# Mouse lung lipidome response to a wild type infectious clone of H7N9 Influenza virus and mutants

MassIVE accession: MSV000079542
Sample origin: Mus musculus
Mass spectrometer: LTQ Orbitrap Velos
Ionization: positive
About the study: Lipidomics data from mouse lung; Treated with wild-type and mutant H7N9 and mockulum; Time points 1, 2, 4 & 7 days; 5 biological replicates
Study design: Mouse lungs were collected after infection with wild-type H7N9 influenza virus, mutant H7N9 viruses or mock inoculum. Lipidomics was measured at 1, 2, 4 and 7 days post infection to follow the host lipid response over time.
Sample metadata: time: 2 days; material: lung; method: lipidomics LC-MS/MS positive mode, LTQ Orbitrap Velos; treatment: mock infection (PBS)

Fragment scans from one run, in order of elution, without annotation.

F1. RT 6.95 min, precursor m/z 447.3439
289.0479 [100] 431.1653 [82] 141.0644 [76] 307.2519 [35] 429.3420 [29] 85.1170 [19] 384.3310 [17] 430.2760 [14] 402.2441 [6] 149.0343 [5] 385.3337 [4] 411.2878 [3] 439.3529 [3] 366.1787 [3] 353.0298 [3] 155.1418 [3] 303.2148 [3] 389.4242 [2]

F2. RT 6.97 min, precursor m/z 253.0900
235.1350 [100] 211.0549 [21] 217.1352 [19] 195.0008 [19] 197.2019 [12] 193.0815 [9] 123.1553 [7] 207.2103 [7] 177.0885 [4] 171.1419 [4] 161.1690 [4] 183.0731 [3] 217.7677 [3] 179.0135 [3] 125.1151 [3] 155.0918 [3] 236.2141 [3] 194.1404 [2]

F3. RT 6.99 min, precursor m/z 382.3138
103.1349 [100] 364.2155 [62] 337.1897 [51] 175.0334 [50] 365.2765 [41] 324.0922 [11] 347.2211 [9] 319.1548 [8] 322.2256 [7] 281.7124 [6] 101.0317 [5] 346.3033 [5] 340.4188 [4] 320.3871 [4] 284.2422 [4] 125.1374 [4] 124.0097 [4] 226.2305 [4]

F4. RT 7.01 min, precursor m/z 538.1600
521.1794 [100] 505.1555 [36] 283.0520 [12] 520.2786 [11] 281.1772 [9] 282.1130 [6] 504.5122 [3] 493.4939 [3] 465.2126 [2]

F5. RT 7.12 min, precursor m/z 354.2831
103.0379 [100] 175.0899 [72] 337.2489 [33] 336.3847 [15] 309.2810 [2] 163.0901 [2]

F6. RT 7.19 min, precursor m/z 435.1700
228.9263 [100] 379.0862 [79] 322.9473 [24] 417.3609 [21] 324.9090 [11] 182.9942 [11] 320.8651 [8] 390.3559 [5] 416.4053 [4] 164.9608 [4] 245.1958 [4] 418.4082 [3] 210.8510 [3] 391.3335 [3] 403.2532 [2] 375.1752 [2] 337.1329 [2]

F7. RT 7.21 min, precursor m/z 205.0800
187.1468 [100] 164.0376 [76] 149.0441 [57] 146.9359 [55] 115.9574 [30] 144.9371 [27] 177.1412 [23] 123.0049 [20] 188.1705 [20] 135.1066 [17] 167.1256 [11] 159.0224 [10] 170.1796 [10] 175.0344 [10] 94.0238 [7] 121.1334 [6] 146.0033 [6] 113.1192 [5]

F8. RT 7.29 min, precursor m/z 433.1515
377.0403 [100] 320.9320 [50] 335.1385 [33] 279.0169 [33] 388.2040 [32] 433.1555 [26] 322.8329 [15] 387.1853 [13] 215.0722 [12] 244.9807 [11] 415.4220 [9] 223.0421 [9] 271.1327 [6] 416.2687 [5] 275.0721 [4] 378.0278 [4] 226.9404 [3] 289.1526 [3]

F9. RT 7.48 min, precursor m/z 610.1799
355.0676 [100] 285.0079 [36] 221.0829 [31] 299.0600 [20] 149.0440 [19] 281.0496 [15] 239.0933 [15] 400.9829 [12] 415.0337 [8] 418.9933 [7] 344.9741 [6] 167.0543 [5] 266.9980 [5] 425.3251 [3] 225.0416 [3] 373.0786 [2]

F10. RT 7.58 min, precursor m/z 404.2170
341.2440 [100] 359.2291 [89] 386.3316 [86] 387.2714 [49] 323.1293 [18] 325.2634 [17] 313.2225 [14] 203.2487 [12] 283.2330 [12] 301.2211 [11] 249.1703 [11] 157.1030 [11] 113.1076 [10] 111.0467 [9] 241.1970 [9] 139.1151 [9] 328.7219 [9] 239.1512 [9]

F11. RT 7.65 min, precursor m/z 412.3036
367.2997 [100] 395.2406 [86] 394.2543 [72] 191.0922 [68] 349.2518 [56] 353.1313 [45] 209.0711 [37] 135.1009 [26] 215.1129 [25] 145.0446 [24] 301.2220 [19] 371.0051 [18] 331.2077 [16] 205.2466 [15] 123.0828 [14] 149.1082 [12] 251.0922 [12] 366.3604 [11]

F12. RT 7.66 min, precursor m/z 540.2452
495.1869 [100] 439.1251 [56] 369.1802 [35] 313.1177 [12] 181.0246 [4] 283.1072 [4] 195.0403 [4] 179.0455 [3] 383.0630 [3] 209.0558 [2]

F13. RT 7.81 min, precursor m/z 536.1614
299.0598 [100] 281.0493 [78] 149.0439 [59] 415.0340 [46] 344.9740 [23] 359.0263 [16] 221.0824 [13] 167.0543 [12] 223.0620 [10] 341.0153 [10] 184.0719 [7] 326.9635 [6] 239.0931 [6] 225.0413 [5] 147.0646 [3] 476.8674 [3] 355.0673 [3] 417.8555 [3]

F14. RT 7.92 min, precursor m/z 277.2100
259.1739 [100] 203.0190 [49] 149.1089 [41] 231.1140 [37] 241.1702 [36] 179.1599 [28] 165.1334 [28] 135.1729 [24] 207.1575 [21] 221.1109 [20] 217.1690 [18] 195.1685 [14] 163.1621 [14] 235.1703 [11] 161.1531 [10] 151.0425 [9] 181.1172 [9] 175.1949 [9]

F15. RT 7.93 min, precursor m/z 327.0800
327.0761 [100] 98.9836 [27] 174.9909 [9] 250.9995 [1] 233.0352 [1] 309.2172 [1] 105.0327 [1] 153.0690 [1]

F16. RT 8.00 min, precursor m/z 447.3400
391.1378 [100] 431.1144 [41] 289.0764 [41] 141.0717 [29] 307.1544 [16] 430.3101 [11] 429.2441 [9] 273.2905 [8] 99.1207 [6] 402.1448 [5] 392.1018 [4] 149.0524 [4] 342.8839 [2] 388.2466 [2] 335.2887 [2]

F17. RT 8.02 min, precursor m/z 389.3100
333.1129 [100] 332.1145 [27] 330.2424 [23] 312.1797 [19] 144.9883 [12] 329.3211 [8] 344.1893 [7] 371.2757 [7] 311.1090 [6] 84.9890 [5] 331.1935 [5] 372.2651 [5] 210.2694 [4] 145.9810 [4] 326.1694 [4] 343.1629 [3] 333.9189 [3] 228.1874 [2]

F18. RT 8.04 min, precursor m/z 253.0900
235.1696 [100] 217.2078 [34] 211.0899 [33] 194.9964 [16] 207.1523 [10] 197.1286 [8] 176.9675 [7] 169.0612 [5] 125.0587 [5] 236.0085 [5] 179.1438 [4] 193.0522 [4] 123.1399 [4] 151.0518 [4] 225.1985 [3] 139.1666 [3] 221.2245 [3] 165.2058 [2]

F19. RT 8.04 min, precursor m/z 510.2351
331.1283 [100] 433.1507 [90] 387.1905 [54] 377.0891 [38] 465.1775 [16] 369.1804 [12] 184.0718 [10] 409.1151 [10] 117.0092 [6] 447.1645 [5] 321.0248 [5] 181.0240 [5] 175.0139 [5] 104.1065 [4] 313.1172 [4] 347.0784 [3] 147.0194 [3] 231.0748 [3]

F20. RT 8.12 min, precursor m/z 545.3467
528.2780 [100] 527.3751 [95] 485.4047 [47] 482.3384 [43] 509.4025 [39] 536.7034 [37] 500.4114 [35] 469.1176 [34] 404.3372 [26] 409.3104 [21] 364.2837 [21] 431.0554 [21] 529.6637 [20] 489.3202 [19] 464.2989 [18] 323.2795 [18] 349.1617 [16] 412.3967 [16]

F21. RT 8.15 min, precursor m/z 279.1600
204.9857 [100] 261.1653 [65] 149.0191 [18] 243.1540 [15] 209.1271 [10] 223.2036 [10] 137.0367 [9] 123.0313 [8] 151.1732 [8] 195.1078 [6] 219.1242 [5] 109.0891 [5] 233.0949 [5] 167.0577 [5] 177.1307 [5] 237.1649 [5] 191.0988 [4] 165.0508 [4]

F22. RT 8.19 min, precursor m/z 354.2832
103.0591 [100] 175.0292 [74] 337.2037 [33] 336.3118 [10] 309.1785 [8]

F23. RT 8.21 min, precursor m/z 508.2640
463.3380 [100] 122.0430 [56] 490.2163 [32] 421.3269 [18] 491.3406 [13] 453.3150 [10] 445.4380 [7] 427.2795 [5] 444.8260 [5] 450.9421 [4] 499.3067 [4] 500.3758 [3] 434.3695 [3] 464.1274 [3] 478.4404 [2] 481.2680 [2] 447.4646 [2] 122.9229 [2]

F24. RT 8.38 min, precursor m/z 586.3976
487.3923 [100] 569.4858 [89] 568.3483 [52] 541.4002 [51] 523.4528 [46] 481.3013 [21] 526.3790 [19] 543.6696 [15] 505.4431 [14] 469.4370 [14] 191.0828 [13] 551.2774 [12] 488.2710 [12] 527.3306 [12] 473.2685 [10] 550.2318 [10] 417.2766 [10] 501.3636 [9]

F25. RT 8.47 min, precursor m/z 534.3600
433.2375 [100] 489.3009 [63] 474.8677 [58] 377.1759 [58] 432.2351 [43] 376.1727 [38] 534.3570 [26] 492.8776 [25] 347.9199 [12] 488.2976 [10] 322.9147 [9] 375.1703 [8] 288.9062 [7] 304.9019 [6] 415.8567 [6] 317.9081 [5] 431.2298 [4] 300.9082 [4]

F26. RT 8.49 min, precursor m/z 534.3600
489.3300 [100] 488.4013 [36] 433.2713 [19] 432.2827 [12] 489.9667 [6] 487.5261 [3]

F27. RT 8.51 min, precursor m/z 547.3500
448.2072 [100] 100.1113 [48] 133.0848 [47] 291.2314 [21] 375.1688 [20] 354.1886 [20] 97.9133 [19] 188.2023 [19] 258.9991 [18] 184.9153 [17] 362.7811 [17] 248.0870 [17] 474.9896 [16] 219.2619 [15] 436.9765 [15] 413.1259 [14]

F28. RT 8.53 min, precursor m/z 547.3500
530.3932 [100] 529.4324 [42] 502.2072 [35] 448.2209 [34] 487.3234 [30] 447.1195 [12] 488.4405 [11] 538.4139 [7] 429.1123 [6] 539.2037 [6] 430.7520 [5] 511.3672 [4] 515.2407 [3] 486.3360 [3] 489.4801 [3] 471.2083 [2] 461.7423 [2] 465.2202 [2]

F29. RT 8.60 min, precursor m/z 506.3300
433.2376 [100] 377.1757 [67] 376.1721 [50] 489.3000 [48] 432.2354 [26] 375.1664 [9] 461.1817 [9] 448.2069 [7] 405.1166 [4] 329.6935 [4] 404.8108 [4] 298.6863 [3] 99.9287 [3] 435.6949 [3] 386.2174 [3] 182.1325 [3] 196.2339 [3]

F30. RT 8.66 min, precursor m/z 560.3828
543.3162 [100] 487.3505 [61] 542.3918 [40] 497.3267 [28] 417.2780 [28] 515.3028 [24] 544.0037 [13] 323.2844 [10] 431.3465 [10] 184.0332 [8] 291.1853 [8] 355.1342 [7] 504.3332 [6] 375.1559 [6] 174.9781 [5] 500.4825 [5] 461.4035 [4] 525.4778 [4]

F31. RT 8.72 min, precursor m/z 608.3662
591.5596 [100] 590.8589 [89] 563.2138 [81] 599.4977 [68] 510.5387 [56] 545.4351 [48] 465.2807 [35] 549.3585 [33] 551.9875 [28] 531.4904 [26] 550.3852 [23] 198.0145 [21] 589.9836 [21] 505.3622 [19] 193.0049 [18] 503.4441 [18] 548.1962 [17] 151.0530 [17]

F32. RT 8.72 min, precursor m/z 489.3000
377.1761 [100] 376.1730 [60] 321.1136 [14] 320.1111 [14] 433.2380 [14] 375.1692 [10] 432.2341 [4] 319.1076 [4]

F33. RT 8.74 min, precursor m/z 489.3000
433.2364 [100] 432.2813 [31] 377.1754 [11] 376.1696 [7] 433.9574 [5] 431.2837 [3]

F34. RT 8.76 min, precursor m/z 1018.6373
532.2715 [100] 1000.8528 [66] 531.2809 [55] 871.5778 [19] 959.4126 [19] 913.1719 [14] 754.5439 [13] 897.3777 [12] 924.1224 [12] 972.7861 [11] 708.4143 [10] 894.7025 [8] 980.4009 [8] 930.7068 [8] 540.4237 [7] 922.9882 [7] 263.3220 [7] 955.7100 [6]

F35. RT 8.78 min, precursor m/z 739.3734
721.5430 [100] 545.3100 [45] 641.5720 [39] 554.5605 [24] 359.3893 [22] 722.6376 [19] 694.0500 [19] 679.3617 [18] 599.2042 [18] 385.4248 [18] 455.3161 [18] 274.1199 [16] 640.4469 [15] 537.4675 [13] 703.1542 [12] 712.3724 [12] 642.2925 [11] 511.8574 [11]

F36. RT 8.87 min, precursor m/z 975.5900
488.3193 [100] 489.3796 [47] 375.1835 [46] 376.1346 [42] 432.3029 [39] 431.3275 [38] 487.4229 [35] 377.1741 [28] 433.2608 [22] 957.4485 [15] 320.0806 [9] 319.2253 [7] 919.5054 [6] 890.3795 [6] 263.1100 [5] 888.5094 [4] 877.4088 [4] 844.4823 [3]

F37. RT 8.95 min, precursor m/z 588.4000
543.3988 [100] 417.3381 [40] 570.4277 [39] 525.4240 [38] 489.3396 [38] 531.3011 [36] 488.2780 [33] 571.3185 [26] 529.2916 [26] 547.1506 [22] 545.3917 [21] 490.5571 [19] 546.4286 [15] 561.3683 [14] 487.4536 [14] 527.4352 [12] 433.2355 [11] 552.4052 [11]

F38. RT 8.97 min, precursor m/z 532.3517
375.1698 [100] 431.2320 [76] 487.2942 [28] 532.3514 [5] 319.1075 [5]

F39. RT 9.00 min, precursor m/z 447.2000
447.2033 [100] 353.1856 [30] 391.1409 [18] 297.1236 [4] 165.0300 [3] 241.0610 [1] 335.0782 [1]

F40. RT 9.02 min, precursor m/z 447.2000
391.1276 [100] 353.1945 [67] 431.0794 [14] 289.0996 [12] 141.1452 [8] 307.1786 [6] 297.0834 [4] 99.0339 [4] 335.0418 [3] 429.3284 [3] 392.0642 [3]

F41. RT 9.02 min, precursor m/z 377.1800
321.1133 [100] 377.1764 [59] 265.0504 [41] 320.1109 [37] 264.0484 [31] 263.0447 [9] 119.0848 [6] 319.1077 [3]

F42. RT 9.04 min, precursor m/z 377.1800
321.1247 [100] 320.1206 [54] 319.1431 [10] 359.3893 [6] 265.0875 [3] 264.1634 [3]

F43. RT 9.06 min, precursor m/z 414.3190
369.1677 [100] 211.1432 [29] 355.2504 [17] 397.3458 [10] 144.9384 [9] 193.1892 [8] 351.2198 [7] 217.1353 [7] 337.2513 [6] 396.2651 [5] 313.0978 [4] 111.1498 [4] 137.0905 [4] 271.2501 [4] 235.1249 [4] 270.1303 [3] 123.0734 [3] 144.1185 [3]

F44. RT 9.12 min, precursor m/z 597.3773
579.4243 [100] 541.2319 [59] 552.5061 [54] 525.0970 [54] 499.3662 [35] 580.1877 [33] 516.4742 [33] 534.4205 [30] 476.1571 [30] 515.0678 [28] 465.3604 [27] 537.7998 [25] 449.2757 [22] 521.2764 [22] 539.2791 [22] 443.1354 [21] 536.1088 [20] 587.9882 [20]

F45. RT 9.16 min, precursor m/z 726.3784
628.6432 [100] 708.6218 [41] 688.3704 [36] 541.4981 [34] 709.5741 [30] 585.7559 [24] 364.3185 [24] 691.0129 [21] 685.3893 [20] 667.4835 [20] 671.3120 [18] 532.4792 [18] 381.9073 [17] 680.3264 [16] 639.1075 [16] 696.7374 [15] 681.0775 [14] 673.6011 [13]

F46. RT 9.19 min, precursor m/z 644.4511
600.2377 [100] 541.1655 [46] 485.1033 [42] 279.1141 [24] 127.0314 [22] 461.1993 [22] 158.1526 [21] 248.0596 [21] 405.1369 [20] 223.0495 [16] 375.1634 [15] 206.9969 [13] 601.2415 [11] 147.1166 [10] 542.1697 [10] 433.1506 [9] 426.1168 [9] 352.4104 [8]

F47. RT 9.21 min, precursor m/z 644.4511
600.3026 [100] 601.3478 [26] 627.4245 [19] 585.3771 [5] 487.3556 [4] 626.5859 [3] 581.4127 [3] 459.3297 [2] 541.1432 [2] 602.5286 [2]

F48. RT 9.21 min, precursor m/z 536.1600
299.0600 [100] 281.0494 [77] 415.0340 [56] 149.0439 [55] 476.8676 [22] 344.9734 [21] 359.0268 [17] 417.8542 [14] 167.0546 [12] 434.2411 [11] 378.1790 [11] 341.0152 [10] 221.0831 [9] 435.2430 [8] 377.1777 [6] 223.0616 [6] 503.1019 [6] 326.9629 [6]

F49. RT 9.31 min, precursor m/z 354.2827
103.0745 [100] 175.0407 [69] 337.1886 [40] 336.0449 [6] 309.2291 [3]

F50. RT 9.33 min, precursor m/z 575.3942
530.4167 [100] 557.2061 [71] 488.2940 [47] 558.3932 [18] 455.2746 [15] 539.3618 [14] 195.0303 [14] 360.8040 [12] 477.3518 [12] 487.2797 [10] 499.3148 [10] 432.2930 [9] 516.2526 [9] 531.1955 [8] 529.4565 [8] 428.2737 [8] 540.3648 [7] 179.1231 [7]

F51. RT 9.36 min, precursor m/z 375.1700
319.1075 [100] 375.1699 [53] 263.0451 [50]

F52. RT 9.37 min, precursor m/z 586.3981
487.3630 [100] 526.3431 [21] 569.4519 [20] 568.3532 [12] 545.2878 [11] 431.3177 [9] 541.4335 [7] 523.4012 [6] 488.2735 [5] 527.3906 [5] 395.3710 [4] 530.3553 [3] 358.2123 [3] 533.3493 [3] 484.1229 [3] 491.4638 [2] 375.2720 [2]

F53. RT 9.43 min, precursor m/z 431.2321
375.1699 [100] 319.1076 [58] 98.9837 [11] 263.0451 [10] 208.9515 [3]

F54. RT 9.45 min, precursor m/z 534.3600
433.2374 [100] 377.1757 [94] 376.1735 [78] 489.3002 [46] 432.2358 [39] 375.1663 [19] 474.8670 [18] 534.3586 [8] 492.8796 [8] 347.9212 [5] 288.9057 [5] 451.4959 [5] 488.2904 [4] 319.0999 [4] 394.4287 [3] 444.3289 [3] 201.2302 [3] 293.7549 [3]

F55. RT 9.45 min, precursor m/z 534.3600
489.3642 [100] 488.4081 [48] 433.2574 [18] 432.2731 [13] 487.4782 [4] 431.2900 [3]

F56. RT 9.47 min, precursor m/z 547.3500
530.4244 [100] 502.3550 [50] 529.3423 [48] 487.4047 [42] 488.4298 [18] 538.6820 [17] 405.3213 [7] 489.3023 [5] 511.4491 [5] 432.3685 [5] 531.4221 [4] 341.0351 [4] 417.3817 [3] 387.2993 [3] 362.3571 [3] 484.2994 [2] 532.2379 [2] 424.4279 [2]

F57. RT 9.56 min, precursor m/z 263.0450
245.2369 [100] 246.2240 [18] 123.1611 [16] 149.1396 [12] 221.8987 [11] 161.1178 [10] 207.2521 [10] 204.1699 [9] 177.1733 [8] 163.1713 [8] 175.0671 [7] 200.1729 [7] 187.1169 [6] 150.1384 [6] 167.1581 [5] 160.0625 [5] 176.1069 [4] 179.2063 [4]

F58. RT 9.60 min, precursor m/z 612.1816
357.0653 [100] 355.0677 [62] 356.0682 [33] 221.0832 [28] 285.0078 [28] 149.0439 [23] 287.0047 [19] 402.9803 [17] 299.0600 [12] 239.0936 [12] 281.0485 [12] 301.0558 [12] 223.0790 [11] 417.0315 [10] 595.1586 [9] 222.0844 [9] 283.0468 [9] 300.0603 [8]

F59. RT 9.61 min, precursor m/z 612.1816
357.1071 [100] 595.1788 [86] 355.0796 [48] 356.1508 [38] 579.1531 [9] 556.3544 [6] 549.4935 [5] 283.1455 [5] 604.0465 [5] 373.1954 [3] 555.4430 [3] 553.0353 [3] 539.3708 [3] 567.4372 [3] 281.0772 [3] 371.3099 [3] 221.1611 [3] 372.1573 [2]

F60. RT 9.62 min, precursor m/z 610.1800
355.0677 [100] 285.0080 [49] 221.0829 [36] 299.0598 [25] 149.0439 [24] 281.0495 [20] 400.9818 [17] 239.0934 [15] 418.9927 [10] 415.0342 [8] 266.9976 [8] 344.9746 [7] 167.0545 [6] 225.0412 [5] 425.3225 [3] 508.2659 [2]
